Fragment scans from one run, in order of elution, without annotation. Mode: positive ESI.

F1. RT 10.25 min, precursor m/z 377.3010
85.0944 | 999
92.0767 | 516
101.0843 | 55
102.0566 | 198
116.0937 | 82
132.0657 | 782
135.1548 | 215
156.1945 | 64
195.1316 | 233
233.2852 | 58
235.1726 | 53
243.2888 | 69
247.1750 | 142
261.2103 | 147
289.2529 | 57
303.2427 | 55
317.0933 | 157
319.2036 | 73
321.1657 | 55
335.2516 | 52
359.1894 | 464
360.2437 | 362

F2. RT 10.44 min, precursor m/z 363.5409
90.1262 | 999
139.8620 | 364
154.1025 | 259
155.9733 | 303
190.1160 | 263
190.9749 | 270
204.9383 | 375
260.0811 | 270
292.3274 | 325
298.9622 | 289
346.4144 | 326
346.4302 | 440
346.6575 | 266
346.6815 | 327

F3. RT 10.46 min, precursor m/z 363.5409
149.0386 | 173
177.1911 | 103
191.2388 | 85
195.2273 | 254
203.1301 | 97
205.1270 | 89
247.1462 | 583
265.1552 | 144
271.1782 | 83
281.2360 | 85
282.3156 | 130
289.2616 | 161
303.1648 | 293
305.1241 | 162
306.2187 | 156
307.2295 | 260
317.3053 | 130
319.1797 | 156
327.3099 | 195
335.3372 | 89
344.6606 | 999
347.6816 | 94

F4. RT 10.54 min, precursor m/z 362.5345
90.1270 | 203
95.9763 | 110
97.0661 | 129
116.0529 | 999
118.0474 | 133
120.9483 | 119
195.8291 | 99
200.2469 | 119
204.9408 | 177
207.9547 | 120
211.0747 | 211
211.2345 | 137
212.0789 | 224
329.9495 | 111
345.1689 | 98

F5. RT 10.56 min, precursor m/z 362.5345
97.0744 | 505
99.0606 | 480
113.1424 | 739
116.0627 | 474
123.1090 | 624
131.0277 | 353
137.1541 | 319
141.1840 | 479
151.1893 | 706
156.9295 | 328
164.1290 | 288
285.1985 | 291
299.1232 | 512
303.2690 | 615
305.3497 | 775
306.1898 | 999
307.1894 | 402
316.1334 | 279
317.0710 | 465
318.3114 | 511
319.2688 | 547
327.2279 | 744

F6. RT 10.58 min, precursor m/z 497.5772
137.0431 | 175
179.0440 | 161
197.0475 | 824
437.4920 | 753
465.5318 | 999
479.4072 | 46
480.3788 | 53

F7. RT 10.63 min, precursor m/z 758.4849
219.0934 | 62
280.9997 | 77
374.1677 | 302
429.1631 | 61
503.1194 | 117
505.2432 | 999
645.1443 | 53
673.2263 | 138
674.2564 | 52
698.3791 | 52
699.3907 | 113
700.3705 | 58
701.4454 | 158
702.4510 | 142
715.1292 | 51
722.5663 | 57
739.9140 | 42
740.6210 | 124
741.6176 | 268

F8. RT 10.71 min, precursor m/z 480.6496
133.1276 | 28
134.1338 | 326
162.1430 | 81
163.1492 | 70
180.1758 | 122
480.6500 | 999

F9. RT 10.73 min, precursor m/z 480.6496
133.1158 | 6
134.1255 | 68
135.1526 | 6
168.0222 | 5
421.2759 | 6
433.6994 | 51
461.9299 | 45
462.7594 | 121
480.6502 | 999

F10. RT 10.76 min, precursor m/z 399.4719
115.0726 | 999
199.0731 | 115
213.0550 | 127
267.1218 | 48

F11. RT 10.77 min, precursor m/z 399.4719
115.0508 | 379
199.0104 | 167
255.1345 | 100
267.1017 | 46
299.1001 | 963
300.1064 | 57
311.2437 | 711
312.0294 | 41
339.1727 | 62
341.2356 | 42
353.3122 | 92
358.4151 | 999
376.3289 | 112
381.1779 | 313
382.3051 | 66

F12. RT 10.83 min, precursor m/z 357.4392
356.2924 | 9
356.3513 | 8
356.4338 | 122
357.1477 | 72
357.3044 | 7
357.3472 | 6
357.4395 | 999

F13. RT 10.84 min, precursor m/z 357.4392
255.1941 | 409
339.1723 | 999

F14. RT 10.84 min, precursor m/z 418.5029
116.0529 | 83
172.1154 | 57
357.4393 | 122
375.4496 | 41
376.4562 | 999
377.4596 | 250

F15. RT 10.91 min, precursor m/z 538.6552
132.0960 | 382
132.1182 | 225
146.1117 | 484
206.1552 | 999
238.1816 | 114

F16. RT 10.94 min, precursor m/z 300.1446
165.1327 | 52
219.2038 | 55
223.2373 | 49
225.1831 | 42
240.7593 | 209
244.0517 | 41
245.0797 | 63
254.2929 | 70
268.2859 | 165
282.2194 | 421
283.1443 | 999

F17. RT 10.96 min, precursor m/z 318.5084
92.0814 | 515
126.1698 | 875
191.9612 | 540
256.2590 | 394
284.3485 | 541
288.3141 | 525
297.7137 | 382
300.2883 | 999

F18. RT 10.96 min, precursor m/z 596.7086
108.0570 | 239
128.9544 | 281
132.0961 | 473
146.1119 | 666
175.0211 | 245
188.1674 | 283
206.1549 | 999
273.8268 | 255
421.1930 | 320
451.3314 | 239

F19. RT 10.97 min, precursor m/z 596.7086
511.0538 | 45
537.7275 | 210
538.6987 | 999
578.4642 | 65
579.4734 | 127

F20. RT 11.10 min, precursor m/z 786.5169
311.3802 | 212
350.2542 | 393
466.2471 | 188
467.6590 | 233
468.3904 | 252
469.1144 | 259
486.3190 | 183
502.3336 | 231
568.2507 | 358
629.5010 | 300
636.5150 | 323
701.2554 | 679
704.7906 | 239
723.3680 | 205
726.4715 | 617
727.4433 | 332
728.4687 | 999
729.3433 | 239
730.3441 | 247
750.6949 | 248
768.4019 | 604
769.6237 | 531

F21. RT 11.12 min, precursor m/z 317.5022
127.1691 | 999
137.1386 | 156
156.0965 | 111
284.6936 | 95
299.1175 | 488
299.7318 | 101

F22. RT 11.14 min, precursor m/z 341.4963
168.9972 | 118
183.0992 | 167
187.0602 | 112
198.9908 | 121
209.0066 | 454
211.1237 | 111
223.1447 | 123
225.1724 | 134
237.2548 | 204
243.1646 | 183
253.0951 | 288
257.1368 | 171
267.1935 | 163
281.0638 | 375
283.1636 | 124
285.2543 | 209
295.2730 | 135
299.2770 | 156
305.2765 | 235
323.2594 | 999
324.1861 | 170
325.1179 | 109

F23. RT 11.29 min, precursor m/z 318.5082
108.1116 | 456
121.1562 | 241
127.1670 | 999
133.1100 | 122
156.1639 | 130
188.2402 | 102
254.8832 | 293
272.7792 | 119
275.2388 | 177
278.6920 | 91
301.1045 | 467

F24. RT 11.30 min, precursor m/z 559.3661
196.9466 | 97
313.2204 | 117
371.4210 | 94
399.2637 | 88
427.2256 | 125
429.2253 | 149
447.3819 | 104
473.2877 | 78
474.2690 | 321
483.4591 | 76
485.0192 | 90
499.3608 | 316
501.2951 | 258
503.2585 | 463
515.2907 | 84
523.3436 | 172
524.1719 | 86
527.4862 | 117
531.2344 | 90
541.3262 | 999
542.5113 | 620
550.1118 | 97

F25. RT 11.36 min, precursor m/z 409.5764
108.1466 | 49
109.0939 | 999
376.6566 | 387
378.1711 | 50

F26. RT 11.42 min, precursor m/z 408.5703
108.1013 | 498
109.1114 | 999

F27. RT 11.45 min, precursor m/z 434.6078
134.1337 | 999

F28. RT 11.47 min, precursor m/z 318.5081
93.1276 | 130
99.0886 | 177
108.0997 | 315
109.1161 | 262
140.1617 | 171
145.1296 | 196
157.0511 | 659
175.1669 | 191
188.2177 | 100
191.2217 | 326
229.0857 | 104
243.1753 | 145
268.3010 | 95
282.8890 | 161
286.1122 | 158
290.3401 | 195
299.9666 | 423
301.0043 | 999
303.0974 | 121

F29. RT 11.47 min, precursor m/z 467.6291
95.0858 | 502
109.1009 | 740
157.8668 | 277
163.1125 | 999
185.2119 | 293
276.0420 | 322
306.1106 | 395
364.2831 | 386
371.4115 | 350
446.4077 | 336
455.1440 | 317

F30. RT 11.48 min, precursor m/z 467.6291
163.2118 | 136
227.1665 | 642
295.2518 | 177
306.1898 | 706
332.0824 | 133
335.3809 | 136
337.2627 | 204
339.2802 | 427
365.3164 | 337
367.4332 | 150
379.3325 | 179
383.1363 | 160
403.3034 | 301
407.1526 | 543
408.3004 | 620
409.1945 | 412
410.1674 | 212
411.2304 | 258
435.3312 | 220
449.2380 | 971
450.3507 | 540
451.3851 | 999

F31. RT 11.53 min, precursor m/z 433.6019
133.1275 | 342
134.1337 | 999

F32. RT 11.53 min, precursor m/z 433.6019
133.0763 | 325
134.0933 | 999

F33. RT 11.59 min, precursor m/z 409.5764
109.1273 | 999
123.1553 | 44
251.1104 | 43
283.2236 | 51
297.1262 | 67
309.1754 | 62
321.3806 | 44
347.2318 | 42
348.4291 | 57
349.3922 | 358
350.1799 | 64
351.2006 | 121
363.2525 | 64
372.6686 | 49
379.8508 | 43
391.3203 | 647
392.3968 | 102
400.8380 | 56

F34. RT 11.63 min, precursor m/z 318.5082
99.1265 | 252
102.0700 | 208
128.1034 | 168
157.2019 | 651
165.1461 | 289
176.8527 | 294
199.1946 | 158
204.2509 | 281
208.1771 | 184
221.1319 | 248
222.8343 | 457
233.2148 | 541
234.2612 | 174
259.3054 | 197
260.0950 | 148
262.1644 | 154
274.9169 | 205
276.1692 | 226
288.9062 | 183
299.2475 | 276
301.1362 | 999
315.7201 | 269

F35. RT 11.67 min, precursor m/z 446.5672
104.0824 | 86
105.0994 | 48
128.0536 | 109
147.0591 | 999

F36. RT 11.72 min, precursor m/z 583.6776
219.1844 | 143
237.2779 | 82
345.1098 | 117
367.1691 | 109
383.1806 | 106
451.3200 | 136
452.8897 | 104
495.2391 | 75
506.5798 | 103
507.4483 | 82
509.2950 | 143
524.4914 | 318
525.5709 | 999
526.3709 | 209
527.3164 | 74
537.2482 | 136
538.5253 | 100
547.3310 | 88
548.2578 | 184
551.5197 | 107
565.2944 | 249
566.2504 | 186

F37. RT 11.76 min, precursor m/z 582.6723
283.3413 | 107
343.4039 | 85
355.1600 | 77
373.1830 | 112
440.1552 | 83
469.3331 | 83
476.3955 | 74
481.4403 | 83
494.3647 | 104
497.2212 | 233
498.0646 | 108
520.3223 | 85
522.3020 | 220
523.3888 | 298
524.5851 | 999
526.3999 | 103
538.9222 | 142
541.4816 | 97
547.1574 | 242
564.2706 | 199
565.4670 | 572
576.3272 | 93

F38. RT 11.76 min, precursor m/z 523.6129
133.0838 | 46
162.1105 | 60
163.1170 | 501
164.1012 | 40
164.1233 | 570
191.1115 | 48
192.1179 | 49
204.0991 | 114
205.1054 | 867
206.1116 | 999
207.1177 | 176
223.1383 | 231
224.1446 | 514
504.5974 | 55
505.6050 | 79

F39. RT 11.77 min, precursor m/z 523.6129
205.1373 | 159
206.1210 | 188
223.1897 | 199
224.1389 | 420
491.5581 | 999
505.5988 | 230

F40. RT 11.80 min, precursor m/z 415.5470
115.0775 | 999

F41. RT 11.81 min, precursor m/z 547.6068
546.8126 | 439
547.6416 | 999

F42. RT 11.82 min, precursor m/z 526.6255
164.1229 | 49
165.1051 | 40
205.1104 | 75
206.1021 | 225
207.0807 | 218
208.1117 | 92
224.1687 | 276
225.1409 | 402
226.1277 | 205
492.6954 | 229
493.5977 | 757
494.5564 | 999
507.6080 | 394
508.6077 | 240
509.4797 | 46

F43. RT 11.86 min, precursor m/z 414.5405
115.0492 | 999

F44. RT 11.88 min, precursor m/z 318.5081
95.1195 | 999
105.8829 | 336
111.1484 | 728
262.8735 | 334

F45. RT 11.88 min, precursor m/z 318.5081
95.1197 | 446
99.1311 | 97
111.1144 | 255
127.1584 | 174
137.0794 | 136
149.1470 | 112
151.1201 | 58
157.0017 | 245
165.2143 | 117
169.2167 | 109
189.1530 | 47
191.2401 | 177
193.0962 | 65
219.2453 | 75
221.1255 | 84
235.2991 | 90
245.2527 | 52
258.8597 | 94
263.2752 | 130
273.1034 | 55
286.2486 | 44
301.2603 | 999

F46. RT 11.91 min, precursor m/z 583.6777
219.2580 | 264
249.1004 | 175
265.1339 | 242
339.2327 | 206
351.1640 | 174
365.1468 | 335
395.1936 | 189
433.6670 | 187
453.2227 | 187
479.1493 | 175
484.3368 | 274
499.2509 | 304
509.2628 | 300
522.6923 | 181
523.3385 | 403
524.3380 | 344
525.5263 | 999
548.1636 | 289
551.5201 | 434
565.6767 | 283
566.4413 | 441
574.6883 | 243

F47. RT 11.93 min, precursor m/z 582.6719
295.2523 | 111
411.1991 | 99
425.2938 | 91
453.4337 | 96
464.9591 | 98
467.2547 | 96
481.2367 | 111
497.1744 | 330
498.2242 | 188
509.1509 | 147
521.3506 | 96
522.2354 | 323
523.3090 | 524
524.6796 | 612
526.2947 | 280
538.3176 | 110
538.9741 | 161
547.3096 | 194
552.1810 | 111
564.3373 | 284
565.5149 | 999
566.3898 | 98

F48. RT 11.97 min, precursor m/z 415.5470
115.1172 | 999
116.0477 | 83

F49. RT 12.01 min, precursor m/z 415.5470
115.0504 | 999

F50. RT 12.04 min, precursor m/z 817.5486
219.1413 | 70
576.2041 | 589
632.2244 | 999
688.3325 | 208

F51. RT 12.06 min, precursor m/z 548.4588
186.1423 | 112
347.2238 | 84
359.1298 | 136
382.4130 | 72
384.7539 | 79
448.8188 | 112
463.1133 | 72
467.1231 | 76
471.4434 | 110
472.9306 | 81
488.5455 | 254
489.4811 | 161
490.4049 | 745
491.1580 | 155
503.2805 | 72
507.0610 | 98
512.4256 | 176
513.3721 | 177
516.2640 | 98
530.2968 | 535
531.3525 | 999
532.2102 | 84

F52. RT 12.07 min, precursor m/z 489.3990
136.1062 | 43
162.1109 | 194
163.0952 | 48
163.1171 | 640
164.1011 | 47
191.1121 | 77
192.0963 | 40
204.0995 | 61
205.1056 | 999
206.1116 | 948
223.1385 | 624
428.3721 | 54
429.3785 | 187

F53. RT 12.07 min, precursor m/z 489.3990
163.1479 | 43
205.1364 | 247
206.1179 | 209
222.2368 | 96
223.1520 | 999
428.4124 | 79
429.4010 | 215
456.4706 | 296
457.4074 | 790
470.4314 | 127
471.4222 | 208

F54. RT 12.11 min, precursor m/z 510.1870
237.0797 | 999
238.0803 | 332
239.0762 | 737
313.0972 | 42

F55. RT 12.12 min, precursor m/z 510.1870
237.0815 | 108
238.0905 | 51
239.0458 | 103
461.1050 | 999

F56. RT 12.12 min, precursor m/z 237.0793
104.0199 | 270
105.0973 | 42
111.1008 | 51
113.1218 | 49
123.1119 | 110
137.1365 | 42
163.1426 | 54
171.2201 | 43
177.0752 | 128
179.1554 | 120
181.1336 | 50
191.1154 | 104
195.1477 | 100
201.2433 | 48
205.0695 | 72
209.2393 | 62
219.2139 | 999

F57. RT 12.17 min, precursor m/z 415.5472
115.0643 | 999

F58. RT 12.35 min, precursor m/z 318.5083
97.1346 | 149
115.1256 | 103
127.1652 | 200
141.1260 | 82
143.1119 | 95
157.1185 | 493
169.1160 | 147
189.2352 | 70
231.2220 | 73
243.2036 | 47
258.0725 | 73
259.1132 | 76
260.1520 | 83
263.1036 | 167
277.1985 | 60
283.1439 | 123
299.1685 | 43
300.2920 | 222
301.1887 | 999

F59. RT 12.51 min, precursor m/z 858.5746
669.0510 | 174
721.8278 | 504
729.3444 | 197
755.3860 | 174
759.8167 | 235
768.9133 | 153
773.1970 | 903
774.1616 | 346
776.2258 | 232
781.6973 | 999
785.1543 | 172
795.5356 | 242
798.2419 | 660
799.9125 | 306
800.8782 | 265
814.2930 | 375
815.4921 | 206
822.2375 | 203
822.8815 | 181
823.5880 | 205
840.2286 | 578
841.1515 | 754

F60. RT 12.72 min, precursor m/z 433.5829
133.0805 | 999
372.6720 | 103
377.1808 | 48
400.8322 | 330
415.4605 | 159

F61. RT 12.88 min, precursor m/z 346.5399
98.9922 | 91
157.0134 | 55
164.8355 | 52
169.1111 | 62
217.2511 | 82
261.0336 | 99
264.9319 | 126
268.9752 | 117
272.0956 | 72
283.1865 | 153
286.6874 | 245
288.1967 | 146
289.1996 | 78
291.2169 | 413
299.9715 | 101
301.3509 | 107
302.3771 | 88
310.2144 | 104
311.2688 | 113
328.3228 | 312
329.2611 | 999
337.1545 | 52

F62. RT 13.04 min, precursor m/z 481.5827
120.1152 | 44
121.1072 | 250
181.0994 | 999
448.7368 | 187

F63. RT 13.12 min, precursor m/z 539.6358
235.1957 | 109
267.1281 | 113
293.1681 | 110
309.2044 | 181
353.1806 | 118
367.1067 | 135
406.8391 | 176
409.1876 | 155
451.1139 | 267
452.0978 | 126
455.1218 | 268
465.1924 | 170
479.1017 | 467
480.1086 | 291
481.1994 | 678
482.1575 | 147
483.1247 | 137
495.3610 | 328
503.2602 | 188
521.3636 | 999
522.2327 | 667
523.2906 | 293

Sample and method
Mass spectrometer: LTQ Velos ETD
Run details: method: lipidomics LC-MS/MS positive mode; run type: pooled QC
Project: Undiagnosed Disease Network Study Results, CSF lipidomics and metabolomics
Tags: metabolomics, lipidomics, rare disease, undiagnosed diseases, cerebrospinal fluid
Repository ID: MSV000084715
